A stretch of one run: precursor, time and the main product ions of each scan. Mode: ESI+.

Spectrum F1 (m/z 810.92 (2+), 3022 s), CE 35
1222.58; 4
1221.55; 8
1165.60; 9
1164.54; 17
1066.51; 4
1065.51; 8
994.45; 4
801.61; 3
793.20; 9
788.12; 18
736.64; 100
727.73; 5
723.07; 6
722.45; 8
680.99; 4
680.08; 52
666.52; 7
665.89; 9

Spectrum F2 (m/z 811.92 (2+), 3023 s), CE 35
1222.60; 7
1166.56; 6
1165.58; 15
1164.56; 6
1066.55; 6
1065.54; 3
802.32; 6
794.13; 6
793.44; 4
788.61; 18
737.97; 6
737.02; 100
728.65; 3
723.58; 5
722.90; 9
681.10; 16
680.34; 38
667.09; 4
666.32; 10

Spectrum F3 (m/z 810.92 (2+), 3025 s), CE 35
1222.57; 4
1221.55; 8
1165.55; 9
1164.53; 17
1066.55; 4
1065.48; 8
994.46; 4
793.60; 7
792.87; 3
788.17; 18
736.65; 100
727.83; 5
722.70; 14
680.15; 56
666.61; 4
666.00; 10

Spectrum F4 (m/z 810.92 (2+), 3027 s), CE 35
1222.59; 5
1221.59; 7
1165.57; 9
1164.52; 17
1066.48; 3
1065.47; 8
994.46; 4
793.24; 8
788.16; 18
736.62; 100
727.74; 5
722.68; 15
680.08; 52
666.16; 15

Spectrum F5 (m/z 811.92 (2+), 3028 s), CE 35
1223.57; 6
1222.57; 9
1221.56; 3
1166.58; 13
1165.60; 20
1164.63; 11
1067.55; 6
1066.53; 8
1065.52; 5
995.54; 4
802.30; 10
794.45; 10
793.77; 8
789.55; 7
788.70; 27
737.48; 100
736.80; 86
728.71; 6
727.94; 4
723.55; 12
722.80; 13
681.05; 40
680.31; 51
667.06; 11
666.29; 13
308.25; 4

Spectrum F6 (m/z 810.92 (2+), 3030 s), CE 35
1222.58; 4
1221.57; 8
1165.54; 10
1164.54; 18
1066.50; 3
1065.46; 7
994.45; 4
801.74; 3
793.65; 8
792.82; 3
788.14; 19
737.44; 7
736.59; 100
728.16; 4
722.64; 13
680.50; 23
679.86; 32
666.50; 7
665.82; 7

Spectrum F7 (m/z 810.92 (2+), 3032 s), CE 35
1222.62; 5
1221.59; 6
1165.65; 9
1164.51; 20
1066.53; 4
1065.50; 7
994.43; 5
793.99; 3
793.23; 8
788.16; 19
737.47; 7
736.59; 100
728.36; 3
727.65; 4
722.68; 14
680.07; 53
666.52; 6
665.90; 8

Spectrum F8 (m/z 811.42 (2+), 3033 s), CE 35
1222.58; 5
1221.58; 6
1166.55; 4
1165.58; 13
1164.56; 15
1066.52; 5
1065.50; 7
994.47; 4
801.79; 5
794.09; 5
793.46; 4
792.85; 3
789.07; 5
788.20; 19
737.51; 17
736.69; 100
727.78; 4
722.71; 13
681.05; 9
680.17; 53
666.20; 13

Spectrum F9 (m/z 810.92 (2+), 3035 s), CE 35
1222.67; 7
1221.56; 14
1165.59; 16
1164.54; 30
1066.44; 8
1065.47; 13
994.55; 5
801.60; 6
793.65; 8
792.96; 8
788.13; 31
737.09; 77
736.40; 100
727.71; 6
722.62; 22
680.46; 46
679.81; 51
666.09; 24
538.25; 3
456.27; 3
308.16; 4

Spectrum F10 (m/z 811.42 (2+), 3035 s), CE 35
1222.57; 8
1221.55; 4
1166.59; 4
1165.56; 16
1164.48; 13
1066.49; 5
1065.50; 7
995.58; 3
994.53; 4
801.77; 5
793.88; 5
793.23; 7
788.53; 18
787.83; 4
737.54; 23
736.70; 100
728.48; 3
727.75; 3
723.51; 3
722.72; 16
680.96; 9
680.21; 53
666.98; 4
666.15; 13
308.18; 3

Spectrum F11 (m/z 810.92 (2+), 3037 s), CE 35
1222.59; 5
1221.59; 6
1165.58; 9
1164.54; 16
1066.51; 3
1065.46; 7
994.45; 4
801.63; 4
793.26; 8
788.11; 17
736.64; 100
727.82; 5
723.07; 6
722.45; 7
681.03; 5
680.07; 48
666.11; 14

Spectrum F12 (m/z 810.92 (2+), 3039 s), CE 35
1222.62; 5
1221.52; 6
1165.54; 9
1164.54; 16
1066.50; 4
1065.52; 7
801.77; 4
793.17; 7
788.14; 15
736.65; 100
727.88; 6
722.60; 12
680.97; 6
680.06; 48
666.55; 7
665.90; 8

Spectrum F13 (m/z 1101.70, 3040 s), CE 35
1083.58; 29
1073.55; 3
1043.42; 17
988.51; 3
970.45; 5
892.51; 5
891.49; 7
665.29; 100
647.39; 29
632.35; 4
607.37; 9
598.29; 3
514.30; 3
504.26; 5
486.31; 7
485.31; 17
391.25; 3
339.20; 6

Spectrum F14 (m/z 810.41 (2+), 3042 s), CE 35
1222.61; 3
1221.58; 10
1165.63; 7
1164.53; 20
1065.50; 10
994.49; 5
793.50; 7
792.80; 4
788.09; 18
736.51; 100
727.73; 5
722.56; 14
680.00; 58
666.01; 15

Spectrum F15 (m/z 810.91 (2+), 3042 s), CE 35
1222.61; 7
1221.58; 12
1166.60; 4
1165.56; 17
1164.57; 29
1066.64; 8
1065.54; 12
994.43; 6
801.62; 6
793.65; 15
788.60; 16
787.90; 22
737.00; 77
736.39; 100
727.82; 8
722.65; 23
680.91; 11
680.08; 85
671.26; 4
666.55; 10
665.86; 16
538.36; 4
456.26; 3
308.15; 3

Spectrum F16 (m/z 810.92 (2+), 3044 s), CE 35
1222.61; 4
1221.61; 8
1165.54; 9
1164.52; 15
1066.50; 4
1065.48; 7
994.47; 3
793.64; 6
792.86; 3
788.08; 14
736.65; 100
727.82; 5
722.70; 12
680.47; 22
679.79; 26
666.53; 6
665.85; 7

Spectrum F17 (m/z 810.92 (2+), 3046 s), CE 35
1222.59; 7
1221.61; 11
1165.61; 15
1164.57; 26
1066.54; 5
1065.49; 12
995.52; 3
994.48; 6
801.62; 5
793.30; 14
788.51; 15
787.89; 15
737.02; 66
736.37; 100
728.06; 7
722.76; 25
681.07; 8
680.13; 82
666.17; 20
538.30; 3
308.25; 3

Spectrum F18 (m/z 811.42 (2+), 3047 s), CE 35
1222.56; 6
1221.59; 6
1166.60; 4
1165.58; 15
1164.56; 14
1066.52; 6
1065.45; 6
994.46; 3
802.00; 8
793.74; 8
792.99; 4
789.00; 6
788.21; 19
737.49; 26
736.69; 100
728.38; 3
727.76; 3
723.08; 11
722.44; 6
681.45; 3
680.51; 39
679.81; 24
666.97; 4
666.17; 15

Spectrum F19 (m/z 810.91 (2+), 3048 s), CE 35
1222.56; 7
1221.58; 11
1165.58; 15
1164.53; 28
1066.54; 6
1065.48; 13
994.46; 7
801.68; 6
793.59; 13
792.83; 6
788.14; 31
736.99; 67
736.38; 100
727.74; 8
722.69; 25
680.50; 37
679.88; 55
666.51; 10
665.89; 15
538.38; 3
308.21; 4

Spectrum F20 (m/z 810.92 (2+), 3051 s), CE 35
1222.66; 8
1221.56; 13
1166.59; 3
1165.58; 13
1164.53; 29
1066.52; 6
1065.47; 13
995.50; 3
994.45; 6
801.67; 5
794.00; 6
793.21; 14
788.09; 25
736.99; 76
736.36; 100
728.50; 3
727.67; 8
723.53; 3
722.61; 21
681.01; 7
680.06; 89
671.23; 4
666.10; 26
538.41; 3
456.24; 4
439.25; 3
308.20; 4

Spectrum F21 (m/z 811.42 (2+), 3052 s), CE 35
1222.62; 7
1221.54; 3
1166.54; 6
1165.58; 15
1164.57; 13
1066.52; 7
1065.44; 4
995.52; 3
794.06; 6
793.25; 8
789.13; 7
788.31; 16
737.55; 23
736.77; 100
727.77; 6
723.07; 16
680.65; 39
679.97; 23
666.98; 3
666.19; 15

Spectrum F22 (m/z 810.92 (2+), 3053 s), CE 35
1222.61; 4
1221.60; 6
1165.60; 8
1164.54; 17
1066.50; 3
1065.50; 7
994.43; 4
793.65; 9
788.10; 17
737.45; 8
736.59; 100
727.74; 5
723.04; 7
722.39; 7
680.49; 22
679.86; 33
666.10; 13

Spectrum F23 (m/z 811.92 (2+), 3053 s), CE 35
1223.62; 3
1222.60; 8
1166.60; 7
1165.55; 19
1164.53; 8
1066.49; 8
1065.52; 4
995.52; 4
802.21; 9
794.68; 4
793.73; 11
788.61; 24
737.56; 41
736.87; 100
728.70; 4
727.80; 3
723.59; 6
722.89; 11
681.11; 19
680.33; 53
667.04; 6
666.31; 12

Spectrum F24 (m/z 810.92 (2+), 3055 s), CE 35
1222.57; 4
1221.57; 8
1165.54; 9
1164.54; 18
1066.53; 4
1065.51; 8
994.44; 4
793.17; 7
788.61; 7
787.91; 12
737.45; 4
736.57; 100
728.08; 4
723.13; 7
722.44; 9
680.11; 56
666.12; 15

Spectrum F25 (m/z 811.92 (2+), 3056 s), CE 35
1223.61; 3
1222.60; 6
1166.56; 6
1165.58; 13
1164.62; 7
1066.52; 5
1065.49; 3
995.46; 3
802.26; 5
793.76; 8
788.65; 19
737.95; 7
737.05; 100
728.18; 6
723.09; 14
681.03; 20
680.28; 37
667.09; 5
666.37; 9

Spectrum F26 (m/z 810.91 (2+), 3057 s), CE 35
1222.60; 4
1221.59; 7
1165.55; 9
1164.55; 17
1066.56; 4
1065.51; 8
994.52; 3
793.52; 6
788.16; 17
736.69; 100
727.84; 6
722.72; 14
680.52; 25
679.91; 31
666.29; 14

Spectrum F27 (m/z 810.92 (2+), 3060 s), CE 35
1222.59; 8
1221.59; 13
1165.51; 16
1164.52; 28
1066.47; 6
1065.50; 13
994.47; 7
801.64; 6
794.03; 5
793.21; 14
788.99; 4
788.13; 31
780.30; 3
737.00; 77
736.38; 100
728.24; 7
727.42; 3
722.67; 20
680.50; 35
679.87; 52
671.47; 3
666.55; 11
665.89; 17
308.22; 4

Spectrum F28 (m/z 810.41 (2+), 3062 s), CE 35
1221.53; 9
1165.55; 6
1164.51; 19
1066.54; 3
1065.52; 9
994.43; 4
793.12; 8
788.05; 19
736.51; 100
727.67; 5
722.59; 15
680.00; 52
665.98; 14

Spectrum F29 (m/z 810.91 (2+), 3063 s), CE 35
1222.64; 5
1221.57; 8
1165.57; 10
1164.55; 17
1066.53; 3
1065.48; 8
994.39; 3
801.82; 4
793.99; 6
793.12; 6
788.58; 10
787.96; 11
737.48; 9
736.59; 100
727.77; 5
722.67; 15
680.50; 23
679.86; 35
666.53; 8
665.84; 9

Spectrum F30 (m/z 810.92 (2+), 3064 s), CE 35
1222.56; 4
1221.56; 7
1165.58; 10
1164.52; 17
1066.52; 4
1065.51; 7
994.42; 4
801.63; 3
794.00; 3
793.23; 7
788.53; 8
787.88; 11
737.48; 5
736.58; 100
727.75; 6
722.65; 13
680.47; 22
679.87; 31
666.09; 13
308.26; 3

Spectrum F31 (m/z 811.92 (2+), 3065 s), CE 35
1223.63; 4
1222.60; 8
1166.63; 8
1165.58; 19
1164.55; 8
1067.52; 3
1066.53; 8
1065.53; 4
995.52; 4
802.22; 7
794.62; 4
793.75; 10
789.11; 11
788.45; 17
737.56; 41
736.90; 100
728.20; 6
723.62; 7
722.90; 13
681.10; 21
680.33; 50
667.11; 6
666.32; 13

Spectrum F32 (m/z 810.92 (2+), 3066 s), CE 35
1222.61; 5
1221.58; 9
1165.55; 10
1164.51; 19
1066.53; 4
1065.51; 8
994.43; 4
801.65; 4
793.63; 8
788.10; 20
737.45; 8
736.58; 100
728.09; 4
723.10; 7
722.47; 10
680.49; 27
679.87; 34
666.13; 14

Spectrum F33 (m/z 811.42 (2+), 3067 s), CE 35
1222.55; 6
1221.60; 7
1166.56; 4
1165.54; 16
1164.53; 15
1066.53; 7
1065.52; 7
995.52; 4
994.46; 3
801.81; 4
794.10; 7
793.21; 7
789.12; 5
788.23; 23
737.48; 24
736.66; 100
727.69; 4
723.56; 4
722.77; 14
680.99; 14
680.15; 57
667.01; 5
666.13; 15
308.24; 3

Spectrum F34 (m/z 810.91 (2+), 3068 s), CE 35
1222.57; 7
1221.55; 14
1165.56; 15
1164.53; 29
1066.51; 5
1065.49; 13
995.45; 3
994.43; 7
801.66; 4
794.01; 5
793.15; 14
788.10; 32
736.98; 68
736.37; 100
727.73; 10
722.70; 25
680.49; 37
679.88; 55
666.49; 12
665.89; 16
456.28; 3
308.20; 5

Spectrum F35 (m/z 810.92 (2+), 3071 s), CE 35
1222.57; 4
1221.58; 7
1165.55; 9
1164.53; 16
1066.53; 3
1065.53; 8
994.46; 4
801.67; 3
793.21; 8
788.13; 17
736.63; 100
727.74; 5
722.69; 14
680.09; 49
666.15; 15

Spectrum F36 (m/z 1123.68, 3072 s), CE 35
1105.71; 23
1095.63; 3
1066.62; 3
1065.64; 100
1037.67; 4
994.59; 7

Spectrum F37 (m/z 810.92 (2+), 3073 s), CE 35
1222.53; 4
1221.55; 7
1165.58; 9
1164.53; 15
1066.50; 4
1065.43; 8
994.41; 3
801.71; 3
794.05; 3
793.17; 8
788.11; 17
736.69; 100
727.97; 5
722.63; 12
680.48; 25
679.79; 26
666.07; 13

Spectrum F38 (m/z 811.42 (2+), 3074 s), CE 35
1222.61; 6
1221.54; 6
1165.57; 9
1164.53; 16
1066.53; 4
1065.50; 7
994.45; 4
801.71; 5
794.07; 4
793.22; 8
788.58; 12
787.91; 10
737.48; 14
736.64; 100
727.74; 5
723.22; 9
722.46; 8
681.04; 7
680.13; 52
666.17; 13

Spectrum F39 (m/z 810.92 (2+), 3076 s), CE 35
1222.60; 7
1221.59; 12
1165.54; 13
1164.53; 29
1066.52; 6
1065.52; 11
995.52; 3
994.45; 6
801.66; 6
793.50; 17
788.59; 15
787.88; 16
736.99; 76
736.39; 100
727.74; 8
723.07; 10
722.43; 14
680.50; 35
679.89; 50
666.52; 10
665.89; 14
308.23; 4

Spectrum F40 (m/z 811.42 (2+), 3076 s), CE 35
1222.66; 5
1221.58; 6
1166.59; 3
1165.60; 11
1164.55; 16
1066.51; 5
1065.49; 7
994.49; 4
801.73; 5
794.08; 4
793.21; 7
788.99; 3
788.17; 19
737.49; 14
736.66; 100
727.82; 5
722.72; 13
680.95; 7
680.16; 50
666.19; 13

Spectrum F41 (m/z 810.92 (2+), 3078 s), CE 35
1222.61; 5
1221.57; 7
1165.58; 9
1164.52; 16
1066.54; 4
1065.47; 7
994.48; 4
801.76; 3
793.14; 7
788.14; 18
737.45; 7
736.58; 100
727.67; 4
723.02; 7
722.42; 7
680.49; 22
679.87; 33
666.51; 6
665.91; 7

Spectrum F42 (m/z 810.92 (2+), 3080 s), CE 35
1222.62; 3
1221.62; 7
1165.56; 9
1164.56; 18
1066.47; 4
1065.48; 7
994.44; 4
801.68; 4
793.98; 3
793.20; 8
788.14; 19
737.48; 7
736.59; 100
727.73; 5
723.08; 6
722.45; 9
680.48; 22
679.86; 30
666.53; 6
665.90; 9

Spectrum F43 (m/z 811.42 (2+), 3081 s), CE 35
1222.59; 5
1221.57; 6
1166.57; 3
1165.54; 11
1164.51; 15
1066.56; 4
1065.51; 7
994.47; 4
801.74; 5
794.09; 5
793.22; 7
789.02; 3
788.22; 17
737.50; 15
736.66; 100
727.77; 4
723.12; 9
722.44; 6
681.08; 8
680.16; 53
666.62; 9
665.91; 6

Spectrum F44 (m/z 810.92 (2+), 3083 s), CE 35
1222.65; 4
1221.57; 8
1165.61; 9
1164.57; 18
1066.49; 3
1065.47; 7
994.48; 5
793.56; 7
788.58; 8
787.96; 13
737.47; 6
736.59; 100
727.73; 5
722.64; 15
680.48; 24
679.84; 29
666.49; 5
665.85; 8

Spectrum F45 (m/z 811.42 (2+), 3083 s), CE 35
1222.60; 6
1221.63; 6
1166.66; 4
1165.58; 15
1164.56; 15
1066.52; 5
1065.54; 6
994.49; 4
801.74; 4
794.05; 5
793.29; 6
788.61; 18
787.84; 7
737.53; 18
736.70; 100
728.56; 4
727.79; 4
723.12; 12
722.44; 5
681.06; 9
680.16; 52
666.20; 16

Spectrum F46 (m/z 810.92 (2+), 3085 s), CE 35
1222.60; 7
1221.58; 13
1165.55; 16
1164.52; 30
1066.54; 6
1065.51; 13
994.42; 7
801.76; 5
793.56; 12
792.85; 5
788.15; 28
737.02; 69
736.40; 100
727.63; 7
723.11; 14
722.41; 12
680.50; 39
679.85; 49
666.12; 23
456.26; 3
308.25; 5

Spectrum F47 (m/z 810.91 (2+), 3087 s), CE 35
1222.63; 5
1221.56; 7
1165.54; 9
1164.55; 17
1066.48; 4
1065.50; 9
994.49; 4
801.78; 3
793.25; 8
788.59; 9
787.91; 13
737.48; 5
736.59; 100
727.69; 4
722.64; 13
680.06; 49
666.49; 6
665.89; 8

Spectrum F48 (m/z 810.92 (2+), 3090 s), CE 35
1222.61; 8
1221.63; 12
1166.57; 3
1165.55; 15
1164.56; 25
1066.56; 7
1065.46; 14
995.50; 3
994.50; 8
802.02; 4
801.42; 4
794.09; 5
793.23; 14
788.51; 14
787.88; 14
737.01; 72
736.37; 100
727.71; 8
722.64; 21
680.48; 37
679.88; 54
666.11; 22
308.17; 4

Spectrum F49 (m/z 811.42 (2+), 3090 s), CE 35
1222.59; 5
1221.61; 6
1166.59; 4
1165.57; 12
1164.54; 14
1066.56; 4
1065.54; 7
994.48; 4
801.77; 5
794.08; 6
793.27; 7
788.99; 6
788.20; 17
737.50; 17
736.70; 100
728.59; 3
727.78; 4
723.53; 3
722.70; 12
680.91; 10
680.15; 50
666.16; 12

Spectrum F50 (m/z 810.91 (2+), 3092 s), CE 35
1222.61; 8
1221.61; 13
1165.59; 16
1164.51; 30
1066.57; 7
1065.51; 12
994.48; 7
801.74; 6
793.54; 16
792.72; 4
788.16; 32
737.03; 78
736.35; 100
728.00; 8
722.67; 20
680.99; 8
680.07; 94
671.16; 6
667.02; 3
666.10; 23
538.36; 3
308.17; 4

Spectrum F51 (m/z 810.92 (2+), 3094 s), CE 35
1222.59; 4
1221.59; 7
1165.56; 9
1164.56; 16
1066.52; 4
1065.48; 7
994.45; 4
793.24; 8
788.17; 20
736.66; 100
727.92; 6
722.61; 14
680.50; 22
679.88; 30
666.12; 14

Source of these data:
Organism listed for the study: Eucommia ulmoides
MS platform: LTQ-FT (Thermo Fisher Scientific)
Sample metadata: organism: Eucommia ulmoides; tissue: leaf; isolate: KDRI2022_SE33_EU0001
Title: Eucommia ulmoides leaf metabolite analysis
